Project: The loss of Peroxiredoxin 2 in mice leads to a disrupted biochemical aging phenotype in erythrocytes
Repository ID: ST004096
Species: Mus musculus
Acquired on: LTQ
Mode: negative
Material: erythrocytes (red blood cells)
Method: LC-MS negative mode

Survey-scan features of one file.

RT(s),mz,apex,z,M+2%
175,178.2,1.2e4,-,-
175,372.3,2.7e3,-,-
175,876.6,2.2e3,-,-
175,413.3,4.3e3,1,-
175,639.9,3.4e3,-,-
175,204.2,2.0e3,-,-
175,860.8,1.9e3,-,-
175,331.5,1.7e3,-,-
175,864.9,1.7e3,-,-
175,307.1,1.6e3,-,-
176,338.9,2.8e3,-,-
176,330.4,2.6e3,-,-
176,502.6,2.1e3,-,-
176,504.7,1.6e3,-,-
176,559.4,1.6e3,-,-
177,365.6,3.2e3,-,-
177,363.5,1.5e3,-,-
177,338.1,2.0e3,-,-
178,424.2,2.4e3,-,-
178,373.0,2.5e3,-,-
179,326.2,1.6e3,-,-
179,344.5,1.6e3,-,-
180,106.5,1.5e4,-,-
180,416.9,1.9e3,-,-
180,233.2,1.8e3,-,-
180,356.8,1.8e3,-,-
180,286.4,1.7e3,-,-
180,372.6,2.9e3,-,-
180,328.3,2.3e3,-,-
180,329.5,2.2e3,-,-
180,333.6,2.0e3,-,-
180,427.4,1.5e3,-,-
181,230.0,3.1e3,-,-
181,268.3,3.0e3,-,-
181,334.6,2.2e3,-,-
181,356.6,2.0e3,-,-
182,303.2,3.3e3,-,-
182,286.7,1.8e3,-,-
182,350.4,1.8e3,-,-
182,338.2,4.9e3,1,-
183,351.0,1.5e3,-,-
183,132.3,4.9e3,-,-
183,312.4,3.0e3,-,-
184,311.2,5.9e3,-,-
184,250.4,2.2e3,-,-
184,573.1,1.6e3,-,-
184,264.3,1.5e3,-,-
184,229.0,8.3e3,-,-
184,217.1,2.1e3,-,-
184,315.1,1.6e3,-,-
185,226.0,1.6e4,-,-
185,250.8,4.7e3,1,-
185,202.3,4.1e3,-,-
185,341.2,1.6e3,-,-
185,228.2,1.1e4,-,-
185,120.3,4.7e3,-,-
185,385.1,3.7e3,-,-
185,374.9,1.6e3,-,-
186,267.2,3.3e3,-,-
186,386.2,2.3e3,-,-
186,273.0,2.2e3,-,-
186,440.3,2.0e3,-,-
186,274.3,1.5e3,-,-
186,272.4,2.2e3,-,-
186,357.1,1.7e3,-,-
187,409.3,2.0e3,-,-
187,775.8,2.5e3,1,-
187,261.2,2.2e3,1,-
187,354.9,1.6e3,-,-
188,303.6,1.2e4,1,-
188,485.9,1.0e4,-,-
188,462.2,1.0e4,1,-
188,508.8,9.4e3,1,-
188,325.9,7.1e3,-,-
188,327.1,4.9e3,-,-
188,289.0,3.2e3,-,-
188,302.2,2.7e3,-,-
188,291.1,1.9e3,-,-
188,344.1,1.6e3,-,-
188,305.6,1.1e4,1,-
188,509.0,1.0e4,1,-
188,287.7,7.9e3,-,-
188,289.9,5.7e3,-,-
188,511.0,5.0e3,1,-
188,507.0,4.6e3,-,-
188,324.6,2.5e3,-,-
188,259.6,1.8e3,-,-
189,327.9,5.9e3,-,-
189,339.5,2.8e3,-,-
189,773.9,1.5e3,-,-
189,385.1,4.6e3,1,-
189,192.3,4.0e3,-,-
189,337.8,2.6e3,-,-
189,411.8,1.9e3,-,-
190,122.4,1.1e4,-,-
190,328.9,3.5e3,-,-
191,372.7,2.8e3,1,-
191,287.0,1.6e3,-,-
191,252.2,1.5e3,-,-
191,254.5,8.9e3,-,-
